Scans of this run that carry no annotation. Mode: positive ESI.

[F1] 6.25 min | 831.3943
390.2165 <19> 391.2191 <4> 392.2130 <5> 426.1941 <100> 427.1961 <28> 428.1917 <67> 429.1936 <15> 430.1887 <8>

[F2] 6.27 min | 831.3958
390.2173 <17> 391.2223 <3> 392.2146 <6> 426.1944 <100> 427.1964 <22> 428.1914 <63> 429.1940 <13> 430.1891 <9>

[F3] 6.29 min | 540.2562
160.0345 <21> 163.0770 <7> 204.0604 <5> 205.1219 <23> 245.1134 <17> 318.1242 <6> 359.1848 <8> 540.2560 <100>

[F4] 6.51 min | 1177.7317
578.3741 <3> 579.3813 <5> 600.3598 <100> 601.3638 <32> 602.3624 <11> 1177.7284 <4>

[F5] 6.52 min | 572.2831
187.1111 <2> 192.0639 <5> 205.1230 <17> 206.0776 <8> 206.1241 <6> 236.0923 <3> 245.1147 <6> 246.1177 <2> 250.1052 <3> 345.1656 <8> 347.1707 <2> 350.1557 <8> 359.1819 <3> 459.2113 <2> 472.2141 <2> 544.2480 <3> 554.2679 <3> 572.2824 <100>

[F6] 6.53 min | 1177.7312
600.3611 <100> 600.4528 <2> 601.3637 <28> 602.3655 <10> 603.3724 <3> 1177.7393 <4>

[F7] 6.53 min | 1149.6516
464.2934 <5> 572.2824 <100> 572.3768 <6> 573.2878 <41> 574.2924 <12> 600.3593 <27> 601.3665 <11>

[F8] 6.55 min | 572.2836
186.0912 <4> 192.0612 <5> 205.1214 <15> 206.0775 <6> 206.1269 <10> 245.1174 <7> 250.1006 <3> 345.1694 <3> 350.1518 <5> 351.1584 <4> 359.1848 <8> 472.2269 <4> 572.2827 <100>

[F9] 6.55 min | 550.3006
147.0790 <9> 159.0791 <6> 161.0986 <8> 187.1106 <5> 205.1223 <100> 305.1588 <7> 532.2837 <11> 533.2994 <11>

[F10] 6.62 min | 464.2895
97.0664 <5> 410.2977 <16> 428.3156 <28> 446.2999 <8> 462.2700 <10> 464.2878 <100>

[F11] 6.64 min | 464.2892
145.1032 <4> 270.2364 <4> 304.1617 <4> 410.3043 <8> 428.3071 <11> 429.3168 <9> 446.2789 <6> 462.2698 <6> 464.2894 <100>

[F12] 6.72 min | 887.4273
125.0581 <5> 145.1000 <8> 233.1187 <7> 266.1730 <4> 297.1487 <5> 331.1320 <5> 333.1425 <4> 369.1150 <4> 408.2189 <5> 409.2221 <5> 417.1975 <5> 419.1923 <5> 422.2291 <14> 453.1763 <6> 455.1721 <7> 488.1903 <17> 800.3618 <4> 887.4298 <100>

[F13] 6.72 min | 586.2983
205.1212 <21> 206.0836 <6> 206.1258 <8> 222.1102 <5> 245.1160 <19> 359.1862 <9> 360.1850 <7> 364.1715 <5> 365.1771 <6> 586.2984 <100>

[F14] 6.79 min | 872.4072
262.1755 <4> 313.1770 <3> 335.1285 <2> 379.1734 <3> 381.1703 <2> 407.2070 <6> 408.2125 <4> 409.2160 <4> 422.2314 <8> 423.2345 <2> 455.1753 <3> 472.1605 <2> 473.1669 <11> 474.1647 <2> 475.1616 <3> 488.1881 <5> 782.3696 <2> 872.4072 <100>

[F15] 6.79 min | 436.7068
107.0855 <7> 145.1036 <15> 146.1114 <9> 158.1045 <7> 168.0790 <7> 173.1343 <6> 177.0759 <6> 204.1207 <7> 221.1144 <15> 242.1586 <6> 262.1766 <16> 315.1985 <7> 390.6981 <6> 391.1972 <8> 393.1690 <6> 399.3056 <9> 409.2079 <11> 436.7072 <100>

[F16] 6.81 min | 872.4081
202.1172 <3> 243.1011 <3> 244.1058 <2> 262.1795 <4> 407.2021 <5> 408.2125 <5> 422.2280 <8> 423.2302 <4> 439.1792 <2> 443.1927 <2> 473.1672 <7> 474.1660 <3> 475.1618 <6> 488.1911 <12> 489.1987 <3> 502.2648 <2> 503.2688 <3> 872.4072 <100>

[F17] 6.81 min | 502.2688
500.2607 <3> 502.2701 <100>

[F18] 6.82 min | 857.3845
146.1046 <4> 198.0885 <3> 262.1747 <9> 289.1823 <4> 330.1202 <4> 333.1385 <4> 379.1744 <5> 407.2098 <6> 409.2028 <5> 417.1940 <3> 419.1956 <4> 473.1648 <16> 474.1715 <7> 475.1660 <7> 502.2674 <6> 853.4241 <19> 854.4308 <16> 857.3838 <100>

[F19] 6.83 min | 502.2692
218.1142 <2> 346.2008 <2> 358.1963 <2> 373.1611 <3> 466.2961 <2> 502.2690 <100>

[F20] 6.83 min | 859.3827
262.1744 <8> 266.0869 <4> 407.2096 <6> 408.2128 <3> 409.1993 <4> 472.1646 <6> 473.1669 <23> 474.1652 <5> 475.1553 <10> 502.2662 <11> 503.2669 <5> 857.3865 <100> 859.3846 <65>

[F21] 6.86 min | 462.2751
307.2234 <4> 315.1897 <4> 401.1998 <11> 426.2962 <21> 427.2974 <6> 428.3123 <9> 446.2830 <8> 462.2738 <100>

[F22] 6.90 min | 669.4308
104.9929 <7> 297.1807 <28> 298.1802 <8> 357.2015 <100> 358.2039 <23> 359.2005 <4>

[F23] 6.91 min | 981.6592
297.1802 <7> 357.2022 <100> 358.2045 <18> 359.2076 <3> 669.4306 <22> 670.4336 <9> 671.4346 <2>

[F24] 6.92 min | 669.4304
104.9920 <8> 297.1782 <37> 298.1805 <5> 335.2152 <5> 357.2009 <100> 358.2022 <17> 359.2062 <4>

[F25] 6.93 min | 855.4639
145.1001 <12> 155.0704 <6> 168.0786 <7> 289.1789 <10> 290.1837 <6> 321.1518 <6> 331.1355 <6> 338.1790 <10> 352.1935 <9> 376.2485 <9> 390.2088 <14> 390.2620 <8> 408.2203 <12> 422.2350 <15> 424.2512 <7> 455.2164 <18> 768.3996 <8> 855.4643 <100>

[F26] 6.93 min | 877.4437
244.1067 <4> 321.1466 <2> 338.1785 <4> 376.2454 <2> 390.2067 <4> 408.2154 <5> 409.2219 <4> 412.2460 <4> 417.1909 <3> 422.2322 <7> 446.2307 <2> 453.1709 <2> 454.2090 <2> 455.1712 <2> 478.2047 <11> 479.2097 <2> 488.1885 <7> 877.4448 <100>

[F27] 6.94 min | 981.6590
297.1801 <13> 298.1764 <4> 335.2159 <3> 357.2010 <100> 358.2043 <20> 359.2068 <4> 650.3773 <4> 664.4248 <2> 669.4292 <25> 670.4344 <12> 671.4373 <4>

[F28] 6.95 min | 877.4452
243.1014 <2> 244.1074 <3> 257.1125 <2> 321.1481 <2> 338.1750 <2> 390.2090 <2> 408.2143 <4> 412.2474 <3> 422.2304 <9> 423.2328 <3> 444.2178 <3> 446.2377 <4> 477.1945 <2> 478.2037 <10> 479.2035 <4> 488.1898 <5> 489.1896 <2> 877.4454 <100>

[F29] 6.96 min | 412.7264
119.0874 <24> 135.1168 <16> 153.0745 <29> 155.0701 <22> 209.1179 <10> 212.1233 <12> 289.1859 <28> 306.2036 <21> 335.2186 <100> 336.2220 <30> 339.1985 <11> 354.2086 <13> 370.6921 <15> 371.2036 <17> 378.2104 <10> 392.2283 <20> 401.2074 <15> 412.7271 <62>

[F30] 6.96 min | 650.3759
153.0866 <7> 172.0872 <7> 184.9631 <7> 197.1324 <7> 212.1184 <11> 219.1094 <4> 291.0359 <6> 325.1399 <9> 335.2175 <100> 336.2223 <30> 337.1039 <7> 337.2201 <8> 377.1109 <7> 389.2486 <22> 407.2426 <5> 537.2914 <11> 621.2152 <11> 650.3781 <84>

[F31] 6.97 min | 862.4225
244.0998 <2> 262.1754 <5> 263.1834 <3> 407.2007 <4> 412.2508 <3> 413.2500 <3> 473.1669 <5> 474.1579 <4> 475.1541 <3> 476.1712 <2> 478.2032 <8> 479.2065 <2> 687.3954 <2> 717.3888 <2> 858.4738 <3> 859.3803 <2> 860.3680 <2> 862.4211 <100>

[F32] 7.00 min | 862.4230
145.0997 <2> 190.0562 <2> 262.1799 <4> 381.1628 <2> 393.2018 <2> 398.2466 <2> 407.2087 <4> 409.2053 <2> 412.2425 <7> 414.2429 <2> 432.2256 <2> 473.1655 <10> 474.1709 <2> 475.1637 <5> 478.2017 <6> 479.2047 <3> 480.1985 <2> 862.4214 <100>

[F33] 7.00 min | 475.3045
105.0701 <3> 119.0859 <5> 125.0605 <2> 133.1014 <5> 139.0764 <3> 147.1168 <14> 161.1326 <3> 168.0783 <3> 169.0847 <3> 193.1207 <5> 221.1164 <4> 223.1321 <3> 255.1734 <4> 315.1953 <14> 316.2005 <4> 347.2222 <100> 348.2249 <20> 349.2274 <3>

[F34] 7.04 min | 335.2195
333.2401 <36> 335.2181 <100>

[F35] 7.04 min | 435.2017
102.0909 <9> 107.0852 <7> 125.0567 <8> 143.0881 <8> 145.1017 <14> 155.0702 <18> 183.1171 <6> 189.0948 <5> 204.1092 <10> 207.0983 <7> 235.1234 <8> 253.1490 <7> 289.1830 <11> 300.1735 <8> 313.1448 <5> 424.2399 <7> 432.7079 <10> 435.2021 <100>

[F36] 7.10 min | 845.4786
133.1000 <10> 155.0695 <9> 167.0877 <9> 287.1614 <10> 301.1814 <7> 303.1946 <9> 321.1512 <25> 335.1682 <7> 338.1798 <18> 352.1960 <22> 376.2458 <17> 390.2079 <16> 391.2129 <14> 404.2238 <14> 408.2218 <39> 409.2225 <12> 422.2342 <41> 845.4791 <100>

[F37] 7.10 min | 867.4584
190.1003 <3> 243.0975 <3> 244.1077 <5> 314.1820 <2> 398.2328 <5> 412.2435 <5> 413.2458 <6> 414.2480 <2> 477.1997 <2> 478.2025 <6> 479.2047 <4> 480.1906 <3> 864.4135 <3> 865.4231 <4> 867.4606 <100>

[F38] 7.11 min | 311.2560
95.0479 <4> 107.0845 <4> 115.0421 <4> 123.0806 <3> 151.1467 <4> 153.0874 <4> 187.1520 <4> 203.1749 <3> 205.1962 <9> 219.2127 <8> 221.1890 <14> 229.1921 <3> 237.2200 <5> 247.2030 <3> 279.2339 <8> 280.2337 <4> 297.2430 <3> 311.2555 <100>

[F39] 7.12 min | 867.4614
190.0618 <1> 194.1159 <1> 229.0829 <2> 243.0992 <2> 244.1041 <2> 257.1141 <2> 398.2311 <1> 412.2464 <4> 413.2483 <3> 430.2050 <1> 431.2072 <1> 477.2024 <3> 478.2032 <9> 479.2190 <3> 580.4440 <1> 864.4216 <2> 865.4514 <3> 867.4611 <100>

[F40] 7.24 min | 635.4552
275.1972 <6> 305.1791 <19> 306.1823 <8> 321.2406 <46> 322.2408 <18> 323.1879 <33> 324.1924 <12> 335.2194 <78> 336.2211 <29> 337.2062 <56> 338.2093 <8> 341.1980 <16> 342.2047 <5> 343.2202 <9> 355.2151 <72> 356.2185 <12> 373.2273 <13> 635.4557 <100>

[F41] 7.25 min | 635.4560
305.1790 <18> 321.2395 <50> 322.2422 <11> 323.1892 <40> 324.1932 <8> 335.2194 <100> 336.2224 <16> 337.2051 <50> 338.2073 <13> 339.2141 <7> 341.1988 <13> 343.2227 <16> 355.2156 <69> 356.2162 <14> 359.2043 <6> 373.2262 <16> 374.2302 <6> 635.4556 <96>

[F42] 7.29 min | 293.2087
93.0669 <3> 97.0646 <6> 107.0869 <6> 115.0373 <4> 189.0634 <6> 223.2068 <31> 224.2091 <5> 263.2058 <3> 293.2087 <100>

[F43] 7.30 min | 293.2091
97.0635 <5> 105.0706 <4> 123.1190 <7> 147.1154 <5> 217.1973 <8> 223.2054 <31> 263.2039 <4> 293.2080 <100>

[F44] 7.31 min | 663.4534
165.0515 <31> 166.0587 <4> 277.2116 <5> 317.2086 <11> 319.2199 <4> 321.2398 <35> 322.2422 <5> 339.1649 <4> 343.2195 <7> 344.2240 <4> 349.2327 <7> 363.2490 <4> 367.2450 <100> 368.2478 <18> 603.2663 <5> 663.4537 <6>

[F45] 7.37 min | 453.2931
105.0712 <13> 107.0836 <7> 133.1001 <8> 139.1140 <5> 145.1024 <6> 168.0858 <6> 236.1485 <48> 237.1534 <11> 253.1740 <22> 451.2647 <9> 453.2944 <100>

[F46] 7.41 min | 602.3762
210.1482 <4> 211.1476 <3> 222.1340 <3> 240.1221 <3> 291.1498 <3> 303.1654 <9> 305.1328 <2> 322.2400 <4> 336.1683 <3> 375.2245 <23> 376.2263 <5> 417.2354 <27> 418.2356 <4> 419.2447 <3> 489.2881 <7> 490.2963 <4> 574.3798 <2> 602.3771 <100>

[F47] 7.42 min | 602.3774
210.1496 <3> 221.1242 <2> 303.1681 <12> 304.1715 <3> 343.2181 <2> 361.2081 <2> 375.2256 <12> 376.2268 <6> 393.2330 <3> 417.2353 <26> 418.2368 <9> 433.2305 <2> 449.2565 <2> 489.2931 <9> 490.2917 <3> 530.3158 <2> 574.3887 <2> 602.3771 <100>

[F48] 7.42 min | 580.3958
132.1030 <6> 154.1208 <7> 172.1362 <4> 182.1548 <5> 200.1638 <33> 210.1480 <21> 213.1593 <4> 214.1441 <6> 228.1591 <55> 229.1616 <3> 284.1813 <5> 286.2020 <4> 328.2119 <15> 329.2155 <4> 399.2847 <13> 400.2905 <4> 552.4014 <5> 580.3948 <100>

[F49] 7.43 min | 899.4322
244.1060 <2> 426.2091 <3> 444.2210 <4> 477.1934 <2> 478.2034 <5> 479.2025 <4> 480.2158 <3> 489.2836 <2> 602.3767 <100> 602.5032 <2> 603.3815 <29> 604.3807 <5> 605.3775 <3> 899.4315 <12>

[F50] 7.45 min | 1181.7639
343.2228 <6> 580.3922 <4> 581.3749 <5> 602.3763 <100> 603.3795 <37> 604.3784 <13> 605.3852 <5> 1181.7687 <10>

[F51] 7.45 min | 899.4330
243.1039 <3> 299.1659 <2> 412.2380 <2> 417.2326 <3> 444.2189 <3> 477.1896 <3> 478.2056 <5> 479.2141 <3> 481.2785 <2> 531.3277 <2> 602.3776 <100> 603.3801 <30> 604.3797 <10> 899.4341 <14>

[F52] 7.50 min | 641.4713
179.1018 <3> 193.1213 <10> 196.1346 <5> 265.1381 <4> 305.1734 <4> 321.2430 <3> 335.2205 <4> 343.2214 <100> 344.2245 <21> 355.2171 <3> 403.2843 <6> 404.2937 <3> 639.4080 <3>

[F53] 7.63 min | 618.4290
123.1191 <24> 204.9743 <20> 207.1742 <20> 232.9228 <23> 321.2399 <100> 322.2402 <63> 322.2793 <24> 323.2529 <20> 329.9570 <20> 343.2178 <43> 352.9435 <23> 353.9540 <24> 393.9691 <32> 455.9868 <32> 475.9920 <25> 477.9855 <26> 540.0029 <41> 558.0157 <26>

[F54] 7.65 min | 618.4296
245.9394 <25> 321.2400 <100> 322.2412 <25> 331.9519 <20> 333.9460 <14> 351.9595 <12> 354.9396 <12> 371.9692 <10> 373.9657 <14> 393.9701 <15> 415.9774 <16> 455.9899 <19> 457.9779 <21> 475.9864 <35> 477.9906 <13> 540.0066 <25> 558.0181 <31> 618.4261 <23>

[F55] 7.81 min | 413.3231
411.2550 <15> 413.3236 <100>

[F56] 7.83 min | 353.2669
351.2502 <14> 353.2664 <100>

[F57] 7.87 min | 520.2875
128.0726 <8> 172.0958 <7> 210.0709 <15> 438.2761 <12> 520.2857 <100>

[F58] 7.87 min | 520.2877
128.0691 <12> 210.0747 <20> 438.2856 <5> 460.2552 <7> 520.2883 <100>

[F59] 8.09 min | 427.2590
105.0705 <3> 391.2822 <4> 425.2055 <5> 425.3261 <6> 427.2573 <100>

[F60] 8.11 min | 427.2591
315.2260 <5> 391.2790 <9> 427.2587 <100>

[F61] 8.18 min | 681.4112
357.2372 <9> 468.3022 <5> 621.3923 <6> 642.4720 <6> 669.3899 <6> 678.4528 <23> 679.4493 <17> 681.4133 <100>

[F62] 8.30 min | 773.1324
267.0829 <17> 290.1833 <8> 335.2527 <11> 393.1896 <25> 394.1949 <6> 595.0880 <13> 597.0847 <6> 621.0657 <16> 622.0662 <6> 623.0649 <5> 753.1226 <28> 754.1404 <14> 755.1246 <33> 756.1243 <29> 757.1148 <24> 759.1269 <6> 771.1307 <39> 773.1326 <100>

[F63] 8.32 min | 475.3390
139.1097 <6> 441.3109 <8> 473.3192 <16> 475.3394 <100>

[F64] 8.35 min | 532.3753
446.2984 <18> 475.3310 <7> 506.2654 <5> 515.2401 <8> 532.3735 <100>

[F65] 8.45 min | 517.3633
144.0934 <5> 517.3655 <100>

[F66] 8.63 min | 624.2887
460.2220 <9> 475.9961 <10> 476.2209 <9> 477.2253 <11> 477.9897 <11> 485.2356 <13> 521.2550 <12> 531.2390 <25> 532.2407 <10> 540.0059 <15> 549.2495 <9> 550.2575 <22> 551.2603 <19> 559.2335 <33> 577.2499 <11> 605.2725 <16> 622.0284 <100> 624.2883 <95>

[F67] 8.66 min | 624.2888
331.9550 <7> 371.2582 <9> 393.9670 <12> 477.2291 <8> 477.9912 <8> 485.2362 <10> 487.2148 <7> 515.2448 <12> 531.2410 <24> 532.2385 <7> 549.2499 <10> 550.2570 <14> 551.2666 <13> 558.0245 <8> 559.2303 <15> 605.2782 <13> 622.0289 <100> 624.2880 <51>

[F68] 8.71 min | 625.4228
186.9674 <7> 246.9253 <5> 331.9480 <7> 353.2353 <5> 393.9690 <6> 411.9798 <5> 455.9995 <6> 475.9978 <9> 477.9801 <9> 540.0017 <15> 541.0102 <7> 551.2661 <6> 558.0118 <7> 559.2296 <5> 622.0266 <100> 623.0367 <26> 623.2845 <14> 623.3931 <5>

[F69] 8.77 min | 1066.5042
250.1748 <3> 515.2462 <4> 516.2469 <3> 532.2499 <3> 533.2542 <100> 534.2574 <50> 534.4426 <2> 535.2620 <10> 536.2607 <4> 537.2680 <2> 555.2378 <7> 557.2516 <2>

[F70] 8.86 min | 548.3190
192.0692 <3> 210.0737 <15> 224.0893 <2> 284.1108 <3> 335.2534 <3> 434.2849 <3> 449.2264 <3> 466.3125 <3> 477.2646 <2> 478.2666 <2> 488.2910 <3> 503.2427 <3> 521.2526 <2> 531.2610 <2> 548.3183 <100>

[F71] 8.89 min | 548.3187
115.0407 <3> 210.0730 <12> 233.0781 <3> 240.0822 <5> 266.0955 <3> 284.1164 <4> 335.2557 <5> 477.2551 <3> 548.3175 <100>

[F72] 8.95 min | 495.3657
270.3178 <4> 495.3638 <100>

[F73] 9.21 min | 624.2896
422.2436 <13> 459.2180 <12> 485.2319 <10> 503.2459 <10> 535.2691 <15> 540.0110 <10> 545.2540 <100> 546.2568 <55> 547.2580 <10> 564.2743 <17> 573.2493 <55> 574.2531 <18> 605.2751 <37> 606.2761 <14> 621.3909 <13> 622.0284 <67> 622.3895 <12> 624.2873 <90>

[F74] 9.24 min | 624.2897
421.2367 <7> 459.2169 <7> 476.2182 <8> 477.2278 <8> 485.2351 <7> 503.2460 <8> 535.2696 <11> 536.2692 <6> 545.2546 <100> 546.2574 <41> 547.2604 <8> 564.2695 <9> 573.2490 <37> 574.2512 <19> 605.2735 <31> 606.2789 <11> 622.0292 <30> 624.2888 <77>

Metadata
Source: Cyanobacteria
Instrument: maXis
Study: Cyanobacteria Plate 32 33 34
Keywords: cyanobacterial extracts
MassIVE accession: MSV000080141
